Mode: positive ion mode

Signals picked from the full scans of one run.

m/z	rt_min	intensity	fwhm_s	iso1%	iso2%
534.290	13.67	4.4e1	4	-	-
110.017	13.67	2.5e1	9	-	-
443.334	13.68	2.1e1	6	-	-
245.877	13.68	1.5e1	6	-	-
270.600	13.68	1.4e1	3	-	-
338.276	13.69	2.0e1	4	-	-
182.967	13.71	2.8e1	9	-	-
184.983	13.72	6.5e1	6	-	-
834.607	13.72	1.8e1	11	-	-
435.248	13.72	3.5e1	13	-	-
464.205	13.73	1.9e1	4	-	-
117.964	13.73	1.3e1	4	-	-
600.462	13.74	1.6e1	2	-	-
263.239	13.75	4.1e1	7	-	-
335.141	13.75	1.5e1	5	-	-
165.992	13.75	1.5e1	7	-	-
277.219	13.76	1.9e1	4	-	-
408.364	13.76	1.2e1	6	-	-
141.981	13.77	3.5e1	6	-	-
145.956	13.77	2.3e1	8	-	-
340.357	13.77	2.3e1	16	-	-
319.291	13.78	2.1e1	6	-	-
144.981	13.78	1.6e1	5	-	-
540.460	13.78	1.6e1	3	-	-
263.235	13.78	4.2e1	10	-	-
491.169	13.79	2.8e1	6	-	-
545.387	13.79	2.6e1	5	-	-
399.308	13.79	1.8e1	5	-	-
377.333	13.80	1.2e1	5	-	-
512.411	13.81	2.1e1	3	-	-
223.987	13.82	2.2e1	9	-	-
138.979	13.82	1.4e1	4	-	-
113.965	13.82	1.3e1	7	-	-
418.238	13.83	1.8e1	6	-	-
422.383	13.83	1.5e1	4	-	-
263.238	13.84	3.2e1	10	-	-
100.011	13.84	2.3e1	4	-	-
158.962	13.85	1.9e1	4	-	-
143.959	13.86	5.5e1	9	-	-
186.976	13.86	3.6e1	11	-	-
269.973	13.87	1.1e1	4	-	-
429.317	13.88	2.7e1	4	-	-
241.885	13.88	2.3e1	5	-	-
245.879	13.88	2.1e1	6	-	-
702.524	13.88	1.6e1	7	-	-
115.965	13.89	2.9e1	16	-	-
491.161	13.89	2.4e1	4	-	-
101.506	13.90	1.5e1	10	-	-
141.979	13.91	5.5e1	6	-	-
113.014	13.91	3.2e1	7	-	-
142.991	13.92	2.1e1	7	-	-
137.965	13.92	1.8e1	6	-	-
165.991	13.92	1.6e1	6	-	-
184.985	13.93	6.3e1	19	-	-
145.953	13.93	2.3e1	7	-	-
101.014	13.93	1.6e1	4	-	-
443.330	13.93	1.3e1	5	-	-
110.017	13.94	2.3e1	9	-	-
422.379	13.94	1.2e1	3	-	-
243.883	13.94	4.6e1	7	-	-
114.015	13.94	1.4e1	7	-	-
182.189	13.95	1.3e1	4	-	-
241.878	13.96	1.9e1	3	-	-
141.984	13.98	5.6e1	5	-	-
245.885	13.98	2.3e1	5	-	-
508.341	13.99	1.7e1	5	-	-
140.996	14.00	3.7e1	34	-	-
145.956	14.00	3.1e1	19	-	-
142.992	14.00	2.2e1	11	-	-
834.618	14.00	1.7e1	2	-	-
616.408	14.01	2.9e1	4	-	-
600.403	14.01	2.2e1	5	-	-
311.255	14.02	2.3e1	4	-	-
352.319	14.05	4.2e1	4	-	-
186.976	14.06	3.2e1	4	-	-
143.962	14.07	6.0e1	3	-	-
144.979	14.07	1.6e1	10	-	-
466.409	14.07	1.2e1	6	-	-
182.963	14.09	3.7e1	5	-	-
165.986	14.09	2.2e1	13	-	-
115.964	14.10	2.5e1	11	-	-
356.288	14.10	1.8e1	3	-	-
494.154	14.10	1.6e1	3	-	-
508.194	14.10	1.2e1	3	-	-
243.888	14.10	4.8e1	3	-	-
245.225	14.10	3.8e1	4	-	-
457.234	14.10	1.3e1	7	-	-
186.981	14.11	3.0e1	3	-	-
206.098	14.11	1.7e1	4	-	-
751.498	14.13	1.1e1	7	-	-
140.997	14.14	3.6e1	8	-	-
101.071	14.14	2.4e1	12	-	-
110.017	14.14	2.2e1	21	-	-
241.885	14.14	2.0e1	8	-	-
284.915	14.15	2.2e1	7	-	-
223.994	14.15	2.1e1	9	-	-
117.958	14.15	1.6e1	7	-	-
245.881	14.16	2.4e1	8	-	-
452.386	14.16	4.1e1	6	-	-
397.383	14.16	2.9e1	3	-	-
209.155	14.17	1.3e1	3	-	-
374.308	14.18	4.2e1	5	-	-
309.100	14.18	3.6e1	4	-	-
599.407	14.18	3.4e1	5	-	-
123.117	14.18	1.6e1	5	-	-
570.463	14.18	1.4e1	6	-	-
375.301	14.18	1.4e1	4	-	-
138.974	14.18	1.3e1	6	-	-
610.364	14.19	4.8e1	3	-	-
332.149	14.19	4.8e1	5	-	-
611.367	14.19	3.1e1	3	-	-
100.012	14.19	2.2e1	12	-	-
109.099	14.19	1.9e1	5	-	-
179.138	14.19	1.9e1	3	-	-
195.130	14.19	1.6e1	4	-	-
237.179	14.19	1.4e1	4	-	-
703.535	14.20	1.5e1	5	-	-
413.291	14.20	1.1e1	3	-	-
243.884	14.21	4.7e1	4	-	-
566.535	14.21	1.4e1	4	-	-
658.503	14.22	1.8e1	8	-	-
271.194	14.24	6.8e1	8	-	-
769.376	14.24	3.3e1	4	-	-
627.353	14.24	3.2e1	4	-	-
383.188	14.24	2.3e1	4	-	-
284.906	14.24	1.8e1	4	-	-
273.088	14.25	4.4e1	4	-	-
806.395	14.25	3.8e1	6	-	-
869.315	14.25	3.3e1	3	-	-
764.373	14.25	3.3e1	4	74	-
738.412	14.25	2.9e1	2	-	-
707.384	14.25	2.8e1	7	-	-
750.416	14.25	1.5e1	5	-	-
580.576	14.25	1.2e1	4	-	-
813.396	14.26	7.3e1	6	-	-
667.386	14.26	3.9e1	5	-	-
749.424	14.26	3.5e1	5	-	-
768.382	14.26	2.7e1	6	-	-
144.979	14.26	1.5e1	5	-	-
335.156	14.27	2.6e1	2	-	-
613.228	14.27	1.4e1	3	-	-
286.911	14.28	1.4e1	4	-	-
143.962	14.29	5.8e1	12	-	-
739.416	14.30	7.0e1	4	-	-
740.427	14.30	6.8e1	4	-	-
245.880	14.30	1.5e1	5	-	-
352.318	14.31	6.7e1	4	-	-
767.378	14.31	4.9e1	8	-	-
487.346	14.31	2.7e1	5	-	-
433.236	14.32	5.3e1	6	-	-
815.382	14.32	4.7e1	3	-	-
749.415	14.32	3.4e1	2	-	-
271.089	14.32	3.2e1	3	-	-
769.392	14.32	2.9e1	4	-	-
635.405	14.32	2.8e1	4	-	-
655.404	14.32	2.4e1	5	-	-
353.246	14.32	1.8e1	4	-	-
254.089	14.32	1.7e1	3	-	-
337.154	14.32	1.6e1	4	-	-
673.405	14.32	4.4e1	5	-	-
561.831	14.32	2.7e1	2	-	-
395.263	14.32	1.5e1	5	-	-
581.397	14.33	6.8e1	4	-	-
167.101	14.33	2.4e1	4	-	-
365.249	14.33	2.3e1	4	-	-
625.313	14.33	1.8e1	4	-	-
140.996	14.34	4.4e1	12	-	-
317.205	14.34	4.2e1	4	-	-
243.881	14.34	3.9e1	7	-	-
649.396	14.34	3.3e1	8	-	-
614.385	14.34	1.5e1	3	-	-
186.981	14.36	3.5e1	9	-	-
182.964	14.36	3.3e1	11	-	-
138.978	14.37	1.5e1	3	-	-
140.998	14.38	4.4e1	4	-	-
613.219	14.38	2.1e1	3	-	-
270.098	14.38	6.4e1	4	-	-
487.358	14.38	1.9e1	4	-	-
241.884	14.38	1.6e1	7	-	-
165.991	14.38	1.6e1	5	-	-
158.964	14.38	1.4e1	3	-	-
113.964	14.38	1.3e1	5	-	-
101.506	14.38	1.2e1	8	-	-
141.983	14.39	4.8e1	11	-	-
615.199	14.39	1.3e1	4	-	-
101.009	14.39	1.2e1	4	-	-
734.454	14.41	1.4e1	4	-	-
142.986	14.42	2.0e1	5	-	-
272.092	14.42	1.3e1	5	-	-
223.986	14.43	2.5e1	10	-	-
702.538	14.43	1.3e1	5	-	-
243.886	14.44	4.5e1	8	-	-
245.884	14.44	2.3e1	8	-	-
271.594	14.44	2.3e1	4	-	-
100.009	14.44	1.8e1	5	-	-
313.274	14.44	1.7e1	5	-	-
313.903	14.44	1.4e1	6	-	-
186.982	14.45	2.7e1	7	-	-
702.523	14.45	1.5e1	7	-	-
378.347	14.45	1.4e1	4	-	-
